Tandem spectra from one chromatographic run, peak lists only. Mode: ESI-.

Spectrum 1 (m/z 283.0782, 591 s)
[61.9873 100]

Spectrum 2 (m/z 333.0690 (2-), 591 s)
[167.0206 100]
[165.0400 33]
[300.3509 7]
[124.0146 7]
[96.0190 3]
[75.0075 3]
[69.0082 1]
[154.5710 1]
[132.5185 1]

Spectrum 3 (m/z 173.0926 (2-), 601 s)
[173.0927 100]
[131.0818 45]
[58.0287 7]
[129.1026 3]
[125.0710 1]
[113.0709 1]
[96.2273 1]
[127.0874 1]
[77.9472 1]
[183.1672 1]
[107.8869 1]
[114.0547 1]
[111.0078 1]
[86.3664 1]

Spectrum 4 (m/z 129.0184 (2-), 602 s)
[85.0285 100]
[129.0182 13]
[75.6191 6]
[70.6931 5]
[75.6147 5]
[132.5346 5]
[75.5995 4]
[82.6490 4]
[77.9396 4]
[64.4123 4]
[90.7072 4]
[82.7218 4]
[82.6540 3]
[146.7766 3]

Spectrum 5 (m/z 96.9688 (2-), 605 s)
[78.9658 100]
[60.9921 50]
[76.9686 29]
[77.9498 8]
[86.3732 8]
[82.8686 7]
[54.1320 6]
[75.7007 6]
[64.4212 6]
[82.7283 5]
[79.3837 5]
[59.6939 4]
[58.3250 4]

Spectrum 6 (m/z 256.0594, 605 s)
[256.0595 100]
[119.0336 26]
[101.0230 25]
[59.0124 12]
[100.0394 9]
[107.8831 8]
[58.9380 7]
[89.0231 7]
[108.0893 7]
[182.8592 7]
[206.0874 6]
[59.0715 5]

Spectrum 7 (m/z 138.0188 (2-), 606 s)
[94.0289 100]
[138.0189 25]
[66.0339 9]
[154.6440 2]
[86.3673 1]
[132.5847 1]

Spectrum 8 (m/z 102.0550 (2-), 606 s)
[102.0552 100]
[107.8838 4]
[77.9429 3]
[75.4120 3]
[96.2283 3]
[64.4178 3]
[100.4739 3]
[82.4229 3]
[72.3580 3]
[75.3732 2]
[72.2841 2]
[58.9375 2]
[54.1277 2]
[77.0250 2]

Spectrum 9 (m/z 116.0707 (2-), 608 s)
[116.0708 100]
[72.3753 1]
[132.6808 1]
[107.8851 1]
[121.7835 1]
[79.3642 1]
[53.3283 1]
[75.4162 1]
[82.6525 1]
[58.9394 1]
[77.8843 1]
[51.6112 1]

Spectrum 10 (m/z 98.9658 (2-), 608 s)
[60.9918 100]
[75.5979 39]
[77.9464 35]
[78.9960 26]
[82.6085 26]
[75.5425 23]
[79.0255 23]
[64.4185 22]
[79.0424 20]
[77.8159 19]
[101.8656 17]
[51.8064 14]

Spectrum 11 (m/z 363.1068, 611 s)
[327.1303 100]
[363.1073 81]
[163.0609 11]
[59.0128 10]
[89.0234 7]
[71.0127 5]
[101.0232 4]
[300.3584 4]
[73.0285 3]
[103.0392 1]
[145.0499 1]
[82.0684 1]

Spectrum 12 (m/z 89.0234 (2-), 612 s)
[89.0234 100]
[71.0127 4]
[54.1263 2]
[75.3350 2]
[75.3300 2]
[86.3591 2]
[59.0127 2]
[72.1539 2]
[69.2226 2]
[72.1632 2]
[69.1788 1]
[75.2917 1]
[78.7099 1]
[69.1875 1]

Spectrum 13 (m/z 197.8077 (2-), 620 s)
[197.8072 100]
[162.8380 85]
[107.8791 39]
[121.7844 30]
[219.5303 29]
[82.1321 28]
[90.1700 28]
[86.3639 28]
[184.4749 27]
[81.9725 25]
[96.2259 25]
[85.9639 24]
[58.9340 24]
[77.9432 23]

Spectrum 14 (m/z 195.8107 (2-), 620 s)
[160.8409 100]
[195.8103 100]
[154.6078 51]
[132.5433 41]
[182.6555 40]
[107.8740 37]
[184.4666 35]
[77.9418 33]
[82.6061 31]
[96.2239 29]
[79.0032 29]
[76.7483 28]
[96.2173 28]
[58.9335 27]

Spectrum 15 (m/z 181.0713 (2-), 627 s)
[181.0715 100]
[101.0235 28]
[71.0129 25]
[59.0128 22]
[89.0234 11]
[163.0607 9]
[73.0286 7]
[119.0345 5]
[85.0283 3]
[113.0234 3]
[115.0391 2]
[182.7169 1]
[55.0176 1]
[82.5065 1]

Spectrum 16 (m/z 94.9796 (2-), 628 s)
[76.9690 100]
[94.9796 42]

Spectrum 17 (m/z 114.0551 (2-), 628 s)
[114.0552 100]
[86.3627 2]
[107.8766 2]
[81.9079 2]
[85.7610 1]
[96.2273 1]
[81.8499 1]
[85.7049 1]
[74.9377 1]
[78.3090 1]
[132.8148 1]
[81.8963 1]
[74.9334 1]
[74.9130 1]

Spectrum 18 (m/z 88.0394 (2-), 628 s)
[88.0395 100]
[77.9397 3]
[107.8743 3]
[58.9340 3]
[96.2199 3]
[72.5255 2]
[69.0744 2]

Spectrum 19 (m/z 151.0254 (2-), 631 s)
[151.0256 100]
[108.0195 69]
[81.0080 3]
[71.0125 1]
[132.8275 1]
[64.4178 1]
[136.0148 1]
[107.8808 1]
[77.9437 1]
[107.0492 1]

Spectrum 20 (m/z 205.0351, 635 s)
[111.0079 100]
[87.0077 26]
[143.0344 15]
[205.0365 10]
[115.0503 10]
[173.0087 9]
[67.0176 5]
[72.9920 5]
[154.9974 2]
[154.8284 2]
[182.9301 2]
[85.0281 2]
[73.0286 1]
[107.8872 1]

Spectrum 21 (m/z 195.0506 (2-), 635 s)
[195.0508 100]
[75.0078 27]
[177.0403 19]
[129.0184 9]
[59.0127 9]
[71.0126 4]
[87.0076 4]
[89.0230 3]
[99.0078 1]
[105.0178 1]
[159.0301 1]
[85.0282 1]
[72.9918 1]
[141.0182 1]

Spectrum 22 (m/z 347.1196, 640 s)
[165.0400 100]
[75.0077 12]
[300.3648 10]
[300.3228 3]
[129.0182 2]
[107.8808 2]
[154.9091 2]
[58.9358 2]
[154.8949 1]
[77.9458 1]
[183.0200 1]
[90.9593 1]
[75.9328 1]
[252.7671 1]

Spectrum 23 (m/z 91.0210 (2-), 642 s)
[74.9898 100]
[93.0004 70]
[91.0211 17]
[59.9663 11]
[75.9611 4]
[59.0126 3]

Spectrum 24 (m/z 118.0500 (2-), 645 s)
[74.0237 100]
[72.0080 65]
[118.0503 41]
[82.0583 5]
[82.2206 4]
[82.0634 4]
[82.2266 4]
[107.8758 4]
[82.1511 4]
[77.9406 4]
[95.0700 4]
[85.9226 3]
[94.4621 3]
[75.2411 3]

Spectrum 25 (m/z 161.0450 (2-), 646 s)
[161.0450 100]
[87.0079 53]
[101.0235 30]
[99.0442 30]
[71.0491 26]
[71.0128 19]
[113.0238 15]
[85.0286 13]
[143.0347 11]
[73.0282 8]
[95.0127 7]
[59.0127 6]
[117.0549 3]
[154.7243 3]

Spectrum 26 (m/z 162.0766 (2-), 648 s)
[144.0660 100]
[162.0767 78]
[82.0652 39]
[73.0284 12]
[100.0395 12]
[87.0442 7]
[126.0545 4]
[71.0125 4]
[102.0265 3]
[143.0336 3]
[85.0281 1]
[80.0491 1]
[86.3669 1]
[60.9919 1]

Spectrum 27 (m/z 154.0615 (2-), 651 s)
[154.0617 100]
[93.0449 28]
[137.0350 21]
[110.0715 7]
[81.0449 5]
[136.0509 5]
[72.0081 4]
[80.0370 4]
[67.0292 4]
[108.0557 3]
[109.0398 2]
[118.0402 1]
[66.0336 1]
[74.0235 1]

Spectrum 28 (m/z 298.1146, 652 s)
[118.0501 100]
[74.0237 11]
[72.0080 6]

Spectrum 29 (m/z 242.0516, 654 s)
[61.9873 100]
[154.8494 2]

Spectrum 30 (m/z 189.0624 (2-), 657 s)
[103.0504 100]
[146.0565 39]
[72.0081 4]
[74.0238 3]
[129.0291 2]
[129.0545 1]
[189.0590 1]

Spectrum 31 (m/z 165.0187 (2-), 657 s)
[75.0077 100]
[121.0287 59]
[129.0185 38]
[59.0128 11]
[99.0077 9]
[165.0199 7]
[87.0078 7]
[147.0292 6]
[71.0128 6]
[72.9922 5]
[85.0285 5]
[57.0334 3]
[101.0234 2]
[149.0090 2]

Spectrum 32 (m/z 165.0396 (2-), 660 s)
[121.0287 100]
[165.0393 99]
[75.0078 60]
[129.0185 24]
[59.0127 6]
[87.0078 5]
[71.0128 4]
[72.9921 4]
[99.0078 4]
[147.0288 3]
[85.0279 2]
[149.0086 2]
[101.0228 2]
[147.0438 2]

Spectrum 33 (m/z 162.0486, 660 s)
[144.0660 100]
[82.0652 28]
[126.0552 15]
[73.0285 12]
[100.0394 9]
[87.0442 7]
[162.0489 7]
[72.0081 4]
[102.0268 4]
[74.0237 4]
[71.0128 3]
[143.0342 2]
[101.0236 2]
[99.0442 2]

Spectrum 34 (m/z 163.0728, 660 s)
[163.0742 100]
[145.0691 92]
[145.0494 53]
[73.0285 36]
[100.0558 28]
[83.0686 20]
[71.0129 15]
[127.0591 12]
[99.0444 10]
[118.0795 10]
[101.0235 9]
[103.0278 7]
[143.0342 6]
[71.0491 5]

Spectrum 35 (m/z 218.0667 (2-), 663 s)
[218.0670 100]
[128.0345 98]
[89.0234 47]
[174.0768 33]
[200.0562 32]
[146.0451 17]
[88.0394 13]
[84.0445 12]
[102.0550 7]
[156.0661 4]
[130.0866 4]
[71.0128 2]
[129.0185 2]
[86.0603 2]

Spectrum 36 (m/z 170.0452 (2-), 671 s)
[98.0238 100]
[170.0454 46]
[128.0345 4]
[126.0556 2]
[70.0287 1]

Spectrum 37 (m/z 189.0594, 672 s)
[103.0504 100]
[171.0491 37]
[146.0565 37]
[88.0394 36]
[89.0427 26]
[189.0587 12]
[129.0382 8]
[98.0236 6]
[99.0270 6]
[145.0695 5]
[59.0127 4]
[74.0232 3]
[128.0337 3]
[87.0071 3]

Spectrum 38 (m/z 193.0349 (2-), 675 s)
[72.9921 100]
[103.0028 92]
[59.0128 90]
[113.0236 78]
[71.0128 48]
[193.0347 40]
[101.0235 37]
[89.0234 36]
[85.0285 32]
[73.0282 24]
[131.0340 16]
[178.0255 7]
[132.8215 6]
[107.8798 5]

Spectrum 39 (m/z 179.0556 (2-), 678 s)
[59.0128 100]
[71.0128 75]
[89.0235 53]
[101.0236 13]
[113.0234 11]
[179.0550 6]
[85.0282 5]
[72.9918 4]
[119.0340 4]
[58.0050 3]
[95.0126 2]
[77.9453 2]
[183.4652 2]
[94.8087 1]

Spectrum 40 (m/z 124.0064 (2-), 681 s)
[124.0066 100]
[79.9564 76]
[106.9802 2]
[80.9642 1]
[64.9692 1]

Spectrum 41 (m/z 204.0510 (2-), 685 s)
[204.0513 100]
[88.0394 68]
[89.0234 45]
[160.0610 43]
[115.0028 29]
[71.0129 17]
[186.0404 14]
[87.0079 12]
[116.0343 6]
[74.0235 4]
[116.0709 4]
[82.8185 2]
[142.0505 2]
[154.9126 2]

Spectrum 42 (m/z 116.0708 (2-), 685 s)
[116.0708 100]
[107.8902 4]
[121.7957 3]
[96.2368 3]
[77.9496 3]
[72.5572 3]
[70.7033 3]
[132.6782 3]
[82.7222 3]
[90.9201 3]
[82.6112 2]
[79.0128 2]
[86.7236 2]
[95.3861 2]

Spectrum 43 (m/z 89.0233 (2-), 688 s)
[89.0235 100]
[59.0128 9]
[71.0127 7]
[87.0075 2]
[70.7046 1]
[82.3217 1]
[86.1046 1]
[77.9525 1]
[96.2396 1]
[75.4495 1]
[66.5314 1]
[73.4731 1]

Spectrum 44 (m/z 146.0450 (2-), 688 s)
[102.0551 100]
[128.0345 67]
[146.0452 66]
[85.0282 8]
[86.3737 2]
[82.2834 2]
[58.9413 2]
[132.9771 2]
[77.8860 1]
[96.2348 1]
[78.5044 1]
[58.9444 1]
[109.7455 1]
[82.4671 1]

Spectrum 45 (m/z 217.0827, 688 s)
[128.0345 100]
[88.0394 45]
[199.0722 20]
[181.0619 8]
[217.0841 7]
[155.0827 6]
[75.0025 1]
[89.9690 1]
[81.9785 1]
[82.0287 1]
[159.0825 1]
[107.8874 1]
[154.9792 1]
[85.9792 1]

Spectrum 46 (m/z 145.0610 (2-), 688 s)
[145.0611 100]
[127.0504 78]
[128.0345 29]
[109.0391 18]
[84.0440 14]
[101.0594 12]
[83.0492 11]
[101.0708 8]
[125.0345 7]
[69.4758 6]
[132.5668 5]
[107.8908 5]
[79.0459 5]
[154.6324 5]

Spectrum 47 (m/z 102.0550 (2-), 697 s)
[102.0552 100]
[82.1353 3]
[82.1749 3]
[78.5631 3]
[82.1400 2]
[90.1478 2]
[75.2053 2]
[90.1878 2]
[82.1259 2]
[86.3663 2]
[75.2284 2]
[77.9444 2]
[72.0392 2]
[93.7975 2]

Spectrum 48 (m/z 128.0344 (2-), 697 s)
[128.0345 100]
[82.0962 2]
[75.1125 1]
[77.9520 1]
[78.4972 1]
[82.0280 1]
[71.9456 1]
[71.8972 1]
[75.0602 1]
[121.8039 1]
[58.9441 1]
[116.1241 1]
[75.1170 1]
[107.8963 1]

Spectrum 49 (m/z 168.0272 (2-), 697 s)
[168.0274 100]
[100.0395 25]
[124.0067 4]
[140.0316 4]
[98.0235 1]
[82.6586 1]
[184.0211 1]
[79.9559 1]
[79.0281 1]
[154.5892 1]
[72.0076 1]
[86.6563 1]
[132.5361 1]
[79.0816 1]

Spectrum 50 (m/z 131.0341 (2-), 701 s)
[87.0442 100]
[131.0343 34]
[113.0234 9]
[85.0650 8]
[132.8260 2]
[75.9261 2]
[121.7872 1]
[100.6757 1]
[79.2569 1]
[132.8371 1]
[123.4727 1]
[117.5398 1]
[82.8602 1]
[79.4012 1]

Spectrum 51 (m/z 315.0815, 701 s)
[146.0452 100]
[315.0818 28]
[168.0275 23]
[102.0551 17]
[128.0345 10]
[300.3381 4]
[100.0395 3]
[124.0068 1]

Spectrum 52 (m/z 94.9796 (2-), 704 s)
[76.9690 100]
[94.9796 43]

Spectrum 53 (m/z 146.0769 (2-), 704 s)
[102.0551 100]
[128.0345 67]

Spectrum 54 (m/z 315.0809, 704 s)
[146.0453 100]
[315.0821 28]
[168.0274 24]
[102.0551 15]
[128.0346 9]
[100.0392 2]
[300.3603 2]

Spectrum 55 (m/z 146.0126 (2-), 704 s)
[102.0551 100]
[128.0345 63]
[85.0286 1]

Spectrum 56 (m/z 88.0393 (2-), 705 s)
[88.0394 100]
[96.2275 1]
[86.3634 1]
[79.3167 1]
[58.9361 1]
[72.5281 1]
[64.4165 1]
[75.7234 1]
[75.7285 1]
[100.2149 1]
[66.9907 1]
[64.0942 1]
[69.8661 1]
[75.7788 1]

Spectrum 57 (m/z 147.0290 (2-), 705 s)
[103.0585 100]
[129.0381 81]
[147.0285 29]
[87.0078 29]
[102.0551 25]
[85.0285 19]
[57.0335 5]
[129.0179 5]
[103.0377 3]
[59.0125 1]
[107.8762 1]

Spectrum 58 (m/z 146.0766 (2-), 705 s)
[102.0551 100]
[128.0345 63]

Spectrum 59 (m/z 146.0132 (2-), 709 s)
[102.0551 100]
[128.0345 63]

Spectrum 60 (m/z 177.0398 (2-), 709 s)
[159.0293 100]
[177.0401 28]
[115.0391 12]
[141.0184 10]
[113.0237 7]
[131.0341 7]
[97.0287 5]
[57.0332 5]
[69.0333 4]
[75.0073 4]
[87.0074 4]
[72.9920 3]
[71.0488 1]
[183.1135 1]

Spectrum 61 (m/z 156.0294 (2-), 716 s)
[112.0395 100]
[156.0297 81]
[84.0081 76]
[98.0238 45]
[82.0286 13]
[70.0284 9]
[129.0054 2]
[78.4681 2]
[58.0284 2]
[78.4772 2]
[82.1263 2]
[78.4631 2]
[82.1373 2]
[97.0155 2]

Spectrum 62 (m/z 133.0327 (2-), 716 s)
[89.0427 100]
[133.0332 74]
[116.0062 41]
[88.0394 34]
[72.0162 14]
[115.0218 4]
[71.0125 3]
[115.0028 3]
[68.7232 3]
[89.8002 3]
[86.3619 3]
[85.4351 2]
[58.9341 2]
[109.6872 2]

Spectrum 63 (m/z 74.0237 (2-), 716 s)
[74.0237 100]
[86.3701 1]
[77.9453 1]
[58.9369 1]

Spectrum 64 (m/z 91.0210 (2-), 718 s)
[74.9898 100]
[93.0004 70]
[91.0211 18]
[59.9662 12]
[75.9611 5]
[96.2285 1]
[86.3645 1]
[107.8840 1]

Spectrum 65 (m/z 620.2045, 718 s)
[132.0294 100]
[88.0394 15]
[115.0027 4]
[300.3599 4]
[620.2037 3]
[71.0128 3]

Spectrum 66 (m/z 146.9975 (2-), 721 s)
[87.0078 100]
[85.0285 61]
[129.0186 24]
[57.0335 20]
[103.0392 11]
[59.0128 6]
[101.0234 3]

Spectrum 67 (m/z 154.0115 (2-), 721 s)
[154.0116 100]
[71.0128 69]
[136.0006 10]
[111.0055 8]
[137.0352 6]
[93.0445 6]
[72.0080 5]
[112.0006 4]
[110.0710 2]
[58.9345 2]
[110.0238 2]
[99.2393 1]
[96.2244 1]
[86.3607 1]

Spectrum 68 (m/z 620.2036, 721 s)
[132.0295 100]
[88.0394 13]
[115.0029 4]
[300.3437 3]
[620.2053 3]
[71.0127 3]

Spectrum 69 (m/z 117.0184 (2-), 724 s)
[73.0285 100]
[117.0182 13]
[71.0491 3]
[55.0178 3]
[133.1479 2]
[82.5715 2]
[82.5386 2]
[70.7014 2]
[78.9081 2]
[99.0074 2]
[72.3348 2]
[75.4125 2]
[86.3302 1]
[78.9128 1]

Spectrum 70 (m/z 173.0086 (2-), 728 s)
[111.0079 100]
[85.0285 26]
[173.0088 22]
[154.9980 20]
[129.0185 16]
[101.0235 6]
[99.0079 4]
[72.9921 4]
[83.0129 2]
[67.0179 1]

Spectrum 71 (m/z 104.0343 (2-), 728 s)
[74.0237 100]
[72.0081 74]
[104.0345 59]
[90.0437 3]
[82.0478 3]
[81.9442 2]
[60.0079 2]
[82.1033 2]
[78.4648 2]
[71.3089 2]
[77.8255 2]
[55.1509 2]
[77.9464 2]
[82.0883 2]

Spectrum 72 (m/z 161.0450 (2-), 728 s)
[161.0451 100]
[101.0235 98]
[99.0442 74]
[85.0286 46]
[143.0341 42]
[73.0281 38]
[59.0125 38]
[131.0337 26]
[113.0234 24]
[71.0125 23]
[87.0075 14]
[117.0545 12]
[81.9333 12]
[71.0489 12]

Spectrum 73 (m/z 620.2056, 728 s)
[132.0295 100]
[88.0395 15]
[115.0029 4]
[300.3645 3]
[71.0128 3]
[620.2034 2]

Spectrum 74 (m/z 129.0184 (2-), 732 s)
[85.0285 100]
[129.0185 63]
[101.0235 35]
[119.0492 7]
[79.9561 6]
[133.0242 2]
[82.0768 2]
[78.5033 2]
[86.3654 2]
[85.9901 1]
[86.0854 1]
[78.5088 1]
[82.1131 1]
[75.2363 1]

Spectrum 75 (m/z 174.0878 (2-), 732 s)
[131.0818 100]
[156.0296 5]
[88.0394 3]
[74.0237 3]
[174.0880 3]
[112.0395 3]
[130.0502 2]
[128.0342 2]
[58.0289 1]

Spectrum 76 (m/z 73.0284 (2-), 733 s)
[73.0285 100]
[55.0177 1]
[63.8809 1]
[58.9388 1]
[82.4272 1]
[75.5345 1]
[75.4286 1]
[78.9277 1]
[75.4233 1]
[86.4426 1]
[54.1302 1]
[53.4259 1]
[69.3693 1]
[66.5285 1]

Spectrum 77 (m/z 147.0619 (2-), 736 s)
[129.0185 100]
[85.0285 24]
[103.0391 19]
[101.0235 14]
[57.0335 12]
[87.0076 5]

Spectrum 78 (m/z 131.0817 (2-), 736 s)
[131.0817 100]
[85.0647 4]
[132.9219 1]
[96.2295 1]
[86.3676 1]
[54.1290 1]
[121.7870 1]
[82.0547 1]
[77.8375 1]
[82.1043 1]
[107.8820 1]
[77.9472 1]
[75.1774 1]
[78.5533 1]

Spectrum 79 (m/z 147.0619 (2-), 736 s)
[129.0186 100]
[85.0285 23]
[103.0391 18]
[101.0235 16]
[57.0335 13]
[87.0078 5]

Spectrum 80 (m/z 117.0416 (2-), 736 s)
[73.0285 100]
[99.0078 10]

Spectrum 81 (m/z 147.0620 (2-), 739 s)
[129.0185 100]
[85.0285 21]
[103.0391 17]
[101.0234 14]
[57.0335 11]

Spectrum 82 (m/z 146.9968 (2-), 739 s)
[129.0185 100]
[85.0285 22]
[103.0391 18]
[101.0235 14]
[57.0335 12]
[87.0077 2]

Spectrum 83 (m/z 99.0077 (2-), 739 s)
[99.0078 100]
[55.0175 20]
[71.0124 6]
[90.3019 5]
[90.5058 5]
[78.6960 5]
[82.2647 5]
[75.2952 5]
[82.4015 4]
[75.4451 4]
[75.3125 4]
[78.6225 4]
[94.7589 4]
[75.0072 4]

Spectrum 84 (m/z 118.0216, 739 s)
[74.0318 100]
[118.0218 41]
[73.0285 36]
[100.0113 14]

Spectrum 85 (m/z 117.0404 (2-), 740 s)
[73.0285 100]
[99.0079 10]

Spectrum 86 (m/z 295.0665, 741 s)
[147.0293 100]
[129.0185 23]
[85.0280 6]
[101.0229 2]
[57.0333 2]
[182.8645 2]
[103.0390 1]
[77.9439 1]

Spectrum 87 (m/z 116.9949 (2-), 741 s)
[73.0285 100]
[99.0078 10]

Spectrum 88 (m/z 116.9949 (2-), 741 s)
[73.0285 100]
[99.0078 11]

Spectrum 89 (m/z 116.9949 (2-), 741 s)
[73.0285 100]
[99.0078 11]

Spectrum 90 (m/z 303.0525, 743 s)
[303.0536 100]
[173.0257 13]
[129.0184 4]
[85.0283 3]
[101.0232 2]
[300.3538 2]
[128.0339 1]
[107.8763 1]

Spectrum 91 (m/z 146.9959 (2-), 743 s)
[129.0185 100]
[85.0285 20]
[103.0391 18]
[101.0234 14]
[57.0335 12]

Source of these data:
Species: Homo sapiens
Acquired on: Thermo Q Exactive HF hybrid Orbitrap
Material: feces
Time: infancy
Clinical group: peanut allergic
Sample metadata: allergic infant: Allergic infant; chromatography: HILIC; SeQuant ZIC-pHILIC (150 x 2.1 mm,5um)
Title: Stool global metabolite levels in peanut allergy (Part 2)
